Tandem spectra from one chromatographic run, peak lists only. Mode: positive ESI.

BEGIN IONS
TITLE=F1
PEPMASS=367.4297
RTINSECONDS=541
225.0890 14
317.1998 100
318.2104 14
348.1112 6
349.1954 72
350.1612 10
END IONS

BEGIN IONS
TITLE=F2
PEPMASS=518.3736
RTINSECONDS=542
184.0811 28
500.2620 100
501.2634 34
END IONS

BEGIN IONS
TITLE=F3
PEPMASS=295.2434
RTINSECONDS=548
109.1032 6
137.0984 15
165.1331 4
167.1360 21
193.1085 5
217.2468 5
231.2313 4
241.1806 17
259.1757 12
277.1921 100
278.1868 20
END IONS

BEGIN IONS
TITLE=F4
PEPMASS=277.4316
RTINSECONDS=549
109.1010 26
119.0901 15
121.1307 22
131.0773 11
135.1761 10
137.0777 59
147.0369 17
149.1904 16
157.1155 13
159.1396 22
161.0399 9
163.1389 21
165.0869 29
167.1160 31
171.1163 24
177.1020 20
185.0820 10
189.0621 8
193.1456 15
195.1669 12
207.1207 38
217.2054 19
221.1208 11
231.1570 21
241.1345 100
242.2504 24
259.1884 77
260.1409 10
END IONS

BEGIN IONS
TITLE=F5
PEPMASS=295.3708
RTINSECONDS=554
137.0996 14
165.0953 6
167.1606 20
241.1856 10
259.2071 12
277.2077 100
278.2118 19
END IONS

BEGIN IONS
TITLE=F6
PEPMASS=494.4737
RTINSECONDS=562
184.0384 27
475.2554 15
476.2967 100
477.2522 32
478.3171 32
END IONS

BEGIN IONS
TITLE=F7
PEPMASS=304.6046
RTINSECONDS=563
122.0296 6
136.0531 4
147.9596 5
163.1157 6
165.1085 5
169.0814 4
173.1779 6
210.2254 4
212.2336 100
213.0424 5
226.8657 6
233.0842 6
257.1591 6
261.0652 14
267.0698 4
273.1641 6
276.0004 5
280.8075 8
282.8972 5
284.8174 5
285.2096 24
285.8351 4
286.2091 13
287.2506 12
289.0537 5
298.3740 6
END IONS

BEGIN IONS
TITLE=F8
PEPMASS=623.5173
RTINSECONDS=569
305.0217 6
315.2042 9
369.1501 31
370.1151 16
375.0846 7
405.2068 7
423.1659 100
424.1506 27
425.0833 6
441.1541 7
469.1156 6
477.1477 51
478.2090 16
495.1501 47
496.1822 27
551.1715 81
552.1608 32
553.2947 5
556.6469 5
569.2087 65
570.1276 44
578.2783 5
579.1802 5
604.2334 6
605.1935 5
605.7095 7
607.0292 7
END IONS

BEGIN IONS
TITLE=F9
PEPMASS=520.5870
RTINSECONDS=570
184.0578 94
185.0284 6
501.2266 6
502.2863 100
503.2626 25
504.2098 5
END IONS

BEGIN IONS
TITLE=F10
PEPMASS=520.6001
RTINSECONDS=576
184.0706 24
502.3020 100
503.2791 27
504.3333 4
END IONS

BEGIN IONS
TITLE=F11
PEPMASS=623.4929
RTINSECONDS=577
295.1350 8
315.1439 8
332.0338 8
364.2177 12
369.0968 9
370.1003 9
423.2441 25
441.0666 8
482.1883 7
495.1688 9
521.0747 10
551.1093 11
552.1354 9
553.3647 9
565.1462 7
567.1235 9
569.1126 10
576.1907 29
577.0280 11
577.1950 10
578.1233 7
581.1471 12
590.2589 10
593.2202 14
604.1842 42
605.2226 50
606.3191 100
607.1486 14
END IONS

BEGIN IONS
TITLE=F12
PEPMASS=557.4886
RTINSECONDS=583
243.1958 12
261.2274 14
279.1952 100
280.2094 15
403.3759 25
404.3133 8
429.3640 6
503.4148 7
521.4600 23
522.3711 11
539.3552 37
540.4459 14
END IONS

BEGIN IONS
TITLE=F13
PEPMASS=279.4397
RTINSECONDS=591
121.1527 17
131.0993 20
133.1352 15
135.1313 24
137.1572 22
145.1080 12
147.1211 8
149.1016 22
151.1193 20
153.0750 14
159.0594 10
161.1265 11
163.1424 17
167.0696 26
173.1209 13
177.1441 10
179.1504 15
181.1693 19
195.1105 17
209.1559 11
217.1761 8
219.2079 43
223.1653 20
233.2337 9
237.1626 8
243.1818 96
244.1833 9
261.1744 100
END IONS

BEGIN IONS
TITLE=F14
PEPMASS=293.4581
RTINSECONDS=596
109.1039 30
121.1396 5
131.1451 7
137.1036 88
138.1041 7
147.1061 11
149.0766 5
155.0682 9
159.1110 10
161.1007 10
163.2018 9
165.1395 47
166.1317 7
173.1017 9
179.1990 6
187.0894 5
191.1466 9
201.0642 4
205.1385 5
215.1932 4
229.2442 5
239.1323 13
257.1605 21
275.1877 100
276.2132 11
277.2386 6
END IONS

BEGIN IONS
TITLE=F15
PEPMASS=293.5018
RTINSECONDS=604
109.1416 17
121.0765 4
131.0731 4
135.1664 4
137.0481 78
138.0696 6
145.1454 5
147.0966 4
149.0581 5
155.0983 7
163.1863 10
165.1017 41
173.1170 6
191.1437 7
215.2151 8
229.1533 10
239.1724 7
257.1409 12
258.2030 4
275.1740 100
276.1816 14
END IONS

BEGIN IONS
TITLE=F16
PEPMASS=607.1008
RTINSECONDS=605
293.2764 16
315.1525 100
316.1785 14
403.2908 12
453.1262 13
494.2299 20
495.2532 14
528.1400 5
569.4499 6
574.1782 4
583.5854 5
586.6030 5
586.8911 9
587.3170 74
588.2946 70
589.2597 28
590.0664 5
590.3691 5
605.2191 10
END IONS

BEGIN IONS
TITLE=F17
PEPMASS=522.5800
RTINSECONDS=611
184.0581 100
504.2716 96
505.2848 23
506.3904 5
END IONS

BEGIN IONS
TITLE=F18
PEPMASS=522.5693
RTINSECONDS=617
184.0742 20
504.3210 100
505.3150 27
506.3233 4
END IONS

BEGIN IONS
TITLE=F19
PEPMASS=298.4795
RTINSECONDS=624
109.1448 9
121.0530 16
142.8967 45
150.9043 19
166.1152 10
177.2267 46
177.9905 11
199.0223 14
209.2085 5
241.1169 11
268.3344 20
278.1541 35
279.1733 100
279.9591 16
281.2407 63
282.3340 7
END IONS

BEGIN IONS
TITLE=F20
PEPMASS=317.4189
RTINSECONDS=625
147.1291 43
149.1703 18
174.9600 27
211.1466 11
217.0201 32
227.1160 10
232.0527 14
236.2316 13
238.9905 18
242.9905 27
252.1162 13
257.1435 26
274.7063 12
275.2715 29
282.3280 100
288.0526 15
297.1910 37
298.1818 14
298.9833 21
300.0048 17
300.8030 13
312.2405 19
END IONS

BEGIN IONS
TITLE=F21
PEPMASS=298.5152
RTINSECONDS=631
147.1308 6
243.1839 6
261.2452 14
279.1816 100
280.1702 14
END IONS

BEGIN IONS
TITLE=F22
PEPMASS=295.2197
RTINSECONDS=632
137.0888 28
163.1250 5
165.0712 8
167.1202 19
193.0799 4
231.2497 5
241.1636 9
259.1849 8
275.1396 12
276.3165 7
277.1936 100
278.2251 10
END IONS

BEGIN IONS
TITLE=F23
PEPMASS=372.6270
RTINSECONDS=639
120.1487 100
121.1545 8
147.0069 4
283.2497 8
287.0524 6
316.1726 5
350.6525 5
353.1541 16
354.9770 9
356.2834 8
END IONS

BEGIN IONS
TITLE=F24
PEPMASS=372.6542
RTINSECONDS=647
142.0801 17
161.0446 14
228.0147 25
232.2402 15
242.2094 12
259.0983 53
263.0666 14
264.1538 14
266.2106 14
268.2314 21
274.0678 13
275.1418 25
283.2855 49
289.8375 16
301.2217 24
326.0761 28
327.2049 28
328.2869 100
328.9296 14
336.9150 21
337.2049 99
348.7378 25
352.8055 14
353.1785 39
354.0973 49
355.1392 67
356.0707 28
356.2726 13
END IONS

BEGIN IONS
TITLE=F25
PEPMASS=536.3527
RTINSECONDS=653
198.0417 7
210.1702 6
238.0317 6
256.2294 7
280.1339 11
291.0840 6
317.2212 7
339.2322 7
351.1560 7
419.2369 7
423.2313 9
423.9791 11
425.1726 9
425.9316 7
437.1163 9
445.1644 8
477.2735 7
478.2873 6
489.9699 5
501.2776 6
504.1265 6
514.0356 7
516.9584 7
517.2669 14
518.2920 100
519.3127 74
520.2543 10
527.8777 6
END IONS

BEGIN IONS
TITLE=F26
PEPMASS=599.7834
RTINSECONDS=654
199.0374 5
275.1402 7
293.2250 40
294.2569 6
295.2066 8
304.8655 5
305.0875 5
307.2120 100
308.2497 13
309.0880 6
397.1474 4
415.2950 10
430.3030 5
441.2947 5
471.3300 8
513.5311 5
514.2491 8
515.2960 7
528.9907 4
531.2610 7
562.3120 6
563.4663 10
564.2744 5
565.4233 13
580.3843 26
581.3619 96
582.3136 54
583.3018 30
END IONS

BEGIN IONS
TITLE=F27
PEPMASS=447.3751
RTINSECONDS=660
151.1431 9
243.1831 25
244.1520 5
261.2283 22
262.2346 5
267.0883 12
279.2039 100
280.2152 20
297.2104 28
317.2021 5
335.2022 6
429.2746 29
430.2940 6
433.2163 5
END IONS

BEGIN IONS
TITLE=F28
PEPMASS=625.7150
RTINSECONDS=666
315.2012 33
316.1870 6
606.4396 4
607.3540 100
608.2967 41
609.2938 31
END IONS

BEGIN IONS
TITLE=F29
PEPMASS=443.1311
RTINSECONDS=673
163.1354 13
201.1027 5
239.1129 7
257.2015 10
275.2176 23
277.2620 6
279.1973 32
282.1818 6
293.1942 71
294.1982 13
299.1490 8
317.2113 12
363.1971 6
371.1617 9
380.2404 5
385.2749 9
387.0552 6
395.2210 9
399.2049 5
405.2276 11
407.1048 7
407.2874 6
408.3452 5
422.4192 10
423.2849 100
424.3063 30
425.2457 61
426.2482 19
END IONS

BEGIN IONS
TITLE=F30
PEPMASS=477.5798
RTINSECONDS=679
315.1684 8
335.2443 5
337.1625 5
353.1334 9
364.2386 5
371.1830 31
431.2509 5
457.2888 4
458.2670 4
459.2924 100
460.2823 29
461.2419 5
469.2214 4
END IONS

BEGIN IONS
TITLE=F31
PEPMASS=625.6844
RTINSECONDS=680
315.2062 18
317.1942 12
331.1410 17
333.2419 6
349.1545 9
606.2853 21
607.3462 62
608.3016 37
609.3085 100
END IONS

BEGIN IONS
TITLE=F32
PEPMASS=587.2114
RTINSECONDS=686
275.1775 8
277.2100 6
291.1252 4
293.1859 100
294.2094 26
295.1904 38
296.2318 7
319.1672 11
415.2994 14
416.3056 5
419.3255 6
429.2562 4
437.3094 4
447.3339 10
531.3347 8
549.3122 8
550.3516 8
551.3370 9
557.2985 4
567.3136 38
568.3604 31
569.3124 21
570.3046 10
END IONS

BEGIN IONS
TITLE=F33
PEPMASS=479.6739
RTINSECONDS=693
317.1920 16
355.1634 14
461.2843 100
462.2971 18
463.2940 4
END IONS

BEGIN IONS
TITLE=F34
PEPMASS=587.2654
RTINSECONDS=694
277.2361 16
293.1971 88
294.2914 12
295.2287 100
296.2215 10
417.3103 28
551.2476 5
551.4300 7
552.3029 7
568.2114 7
569.3649 56
570.3125 14
571.3494 5
END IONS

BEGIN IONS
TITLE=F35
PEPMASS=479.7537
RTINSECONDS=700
295.2022 8
296.1737 5
317.1873 9
333.1245 8
353.1977 12
355.2171 100
371.1715 35
372.2269 6
461.3112 59
462.2666 18
463.1188 17
463.3029 5
END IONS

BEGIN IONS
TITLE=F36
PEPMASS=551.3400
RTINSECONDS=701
319.2807 13
335.2019 13
337.2082 67
338.2216 12
405.2399 25
406.2228 13
419.2695 20
423.1836 6
433.3179 13
447.3053 100
448.3006 86
449.3098 99
450.3270 23
463.2301 5
481.3056 10
482.3507 4
491.2822 64
492.2607 15
493.0697 5
506.2608 7
509.1725 10
532.2119 4
533.3325 6
534.4434 5
535.2358 5
END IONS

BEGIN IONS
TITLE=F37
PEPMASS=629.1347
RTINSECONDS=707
313.1844 6
315.1901 82
316.1622 19
317.2372 41
318.1546 6
319.2372 15
331.1559 21
332.1363 6
333.1835 49
334.1814 9
335.1627 39
336.1732 10
337.2502 15
349.1939 16
350.2009 5
351.1831 7
352.3106 6
593.3519 5
595.2954 7
599.4490 5
609.3633 69
610.3438 39
611.3190 100
612.3194 51
613.3712 7
627.3047 9
END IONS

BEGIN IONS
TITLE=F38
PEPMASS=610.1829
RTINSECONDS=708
277.2563 12
297.1912 10
315.1956 61
316.2153 30
317.1883 21
318.2016 20
320.1229 11
331.0245 10
332.1100 15
343.2242 13
352.3001 14
377.3030 28
389.2879 12
467.2693 10
497.3813 15
498.3730 19
548.2377 14
549.1761 100
550.1801 18
551.2466 13
578.3168 34
590.3253 27
591.3051 48
592.3515 80
593.2336 26
593.4602 12
594.2289 11
608.2532 17
END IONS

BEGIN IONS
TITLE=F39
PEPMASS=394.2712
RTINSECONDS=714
112.1060 16
128.1125 33
144.1198 22
161.1353 15
162.1552 15
164.1671 16
192.1839 17
248.2203 34
260.1732 21
262.1069 14
266.2018 29
267.1278 37
268.1594 15
276.3063 31
300.2920 27
318.2748 100
319.2067 26
334.2842 88
336.2558 87
337.1623 16
358.3143 74
359.2849 22
360.3855 55
361.2455 27
362.3183 26
375.2082 33
376.2888 52
377.2822 63
END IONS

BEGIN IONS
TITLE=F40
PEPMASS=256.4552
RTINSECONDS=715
102.1331 100
107.0659 5
109.0711 9
116.1294 30
121.1276 7
125.1507 4
139.0453 5
144.1727 13
147.0971 11
158.1718 18
163.1496 8
167.0186 5
172.1004 27
186.2393 19
200.1610 7
201.2001 13
214.1891 8
219.1239 7
228.1155 4
233.8456 23
234.2785 6
239.0764 5
248.7726 5
END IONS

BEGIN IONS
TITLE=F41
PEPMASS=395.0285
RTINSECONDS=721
197.1295 7
201.1478 6
215.2323 7
227.0744 7
241.0930 14
251.1758 30
253.1990 10
267.1702 16
268.0839 7
269.1973 28
270.1880 6
271.2438 8
279.2022 6
291.1795 6
293.1837 17
294.2109 7
307.1562 14
308.1564 7
311.2012 100
312.1965 22
325.2559 12
335.3391 6
337.2267 10
355.1550 7
375.2878 45
376.2641 23
377.2694 80
378.3131 18
END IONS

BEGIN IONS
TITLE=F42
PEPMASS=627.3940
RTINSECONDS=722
315.1978 35
316.2158 9
317.2151 21
331.1628 5
333.1924 47
334.1555 14
335.2058 30
336.2719 4
349.1869 5
415.1361 5
607.3957 23
608.2753 22
609.3051 100
610.3292 43
611.3647 24
END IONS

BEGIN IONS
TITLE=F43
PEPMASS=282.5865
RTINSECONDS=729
109.1391 8
137.1667 5
149.1693 14
151.1468 5
153.1547 4
163.1471 11
177.1942 14
181.1930 4
191.1125 9
205.2076 5
209.2565 5
226.2121 4
247.2234 100
248.2695 25
264.8599 6
265.2299 83
266.2391 16
END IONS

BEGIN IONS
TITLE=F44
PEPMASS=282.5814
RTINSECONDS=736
109.0793 8
123.1278 7
135.1175 7
137.1191 6
149.1333 19
151.1705 8
163.1550 12
165.2027 9
167.1322 5
170.1068 7
177.1319 14
247.2353 100
248.2940 10
263.1701 12
265.2123 75
266.2853 6
END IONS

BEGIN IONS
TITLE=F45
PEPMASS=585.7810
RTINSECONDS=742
273.1092 10
275.2721 5
293.1934 100
294.2213 17
295.1794 10
299.1752 22
300.1084 6
309.1985 13
317.1420 6
333.1490 4
335.2143 41
336.1788 7
566.3877 6
567.3125 14
568.1964 5
569.4002 5
END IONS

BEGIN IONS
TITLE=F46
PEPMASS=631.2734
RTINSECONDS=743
315.1519 5
317.2065 91
318.1800 29
319.2352 29
320.2574 5
333.2318 14
335.2057 92
336.1781 27
337.2034 49
338.2710 15
611.3284 100
612.3207 74
613.3806 47
614.3907 22
615.2830 13
629.3000 8
END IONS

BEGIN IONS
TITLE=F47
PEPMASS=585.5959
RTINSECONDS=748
273.2056 5
275.1882 5
291.1902 10
293.1943 100
294.2367 13
295.2236 19
299.1679 6
307.1617 5
317.2087 4
335.1786 15
371.1785 6
413.2382 5
415.3007 19
416.2060 4
549.2914 6
551.2985 4
566.3751 15
567.3575 32
568.3718 11
569.3881 16
END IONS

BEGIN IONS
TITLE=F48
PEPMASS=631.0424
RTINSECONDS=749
293.2432 10
315.1898 9
317.1955 96
318.2087 19
319.2222 10
333.2075 13
334.1939 5
335.1974 100
336.1938 22
337.2087 8
353.2112 5
585.3505 6
611.3271 34
612.3395 16
613.4025 15
614.3829 7
615.4232 8
END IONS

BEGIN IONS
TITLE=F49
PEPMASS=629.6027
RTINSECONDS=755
193.1097 5
293.1713 4
299.1852 4
315.1490 16
316.1350 4
317.2167 100
318.1869 18
319.2387 7
333.2011 19
334.1945 5
335.1926 95
336.2313 16
337.1045 6
351.1824 5
353.1505 25
354.1865 5
487.2290 5
569.4195 5
585.3715 11
593.2783 4
609.3545 5
610.3491 22
611.3459 83
612.3573 25
613.3746 14
627.4578 5
END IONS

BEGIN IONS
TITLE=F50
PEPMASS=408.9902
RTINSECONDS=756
145.1317 15
169.1670 21
171.0863 29
179.1533 12
201.1830 21
211.1396 21
213.1696 17
215.1027 15
227.1272 17
229.1228 100
230.1645 24
231.1337 24
249.0532 17
263.1890 14
265.1740 24
267.1384 50
282.1637 15
283.1497 29
285.1687 16
309.2297 14
321.1663 29
327.1948 15
333.2304 13
339.1652 45
351.1976 13
389.2332 25
391.2815 91
392.3269 15
END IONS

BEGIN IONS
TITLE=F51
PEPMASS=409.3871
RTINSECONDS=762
171.1510 7
183.1558 7
201.1630 10
207.1339 7
209.1498 12
213.1560 7
223.1432 11
225.1329 13
227.1813 17
229.2067 7
239.1269 11
249.1310 13
265.1469 20
266.1639 10
267.1576 65
268.1634 11
281.1862 9
283.1464 25
284.1504 100
285.1525 68
286.1385 12
307.1691 12
351.2391 15
365.2609 15
366.2818 7
389.1929 13
391.2567 45
392.2985 11
END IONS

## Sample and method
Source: Fungi
MS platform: amaZon X
Study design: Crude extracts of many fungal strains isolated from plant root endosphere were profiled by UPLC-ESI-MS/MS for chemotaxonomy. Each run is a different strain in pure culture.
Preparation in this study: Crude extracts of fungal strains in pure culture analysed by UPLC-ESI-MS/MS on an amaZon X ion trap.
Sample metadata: setting: root endosphere isolate; material: crude extract of pure fungal culture; method: UPLC-ESI-MS/MS, amaZon X
Study: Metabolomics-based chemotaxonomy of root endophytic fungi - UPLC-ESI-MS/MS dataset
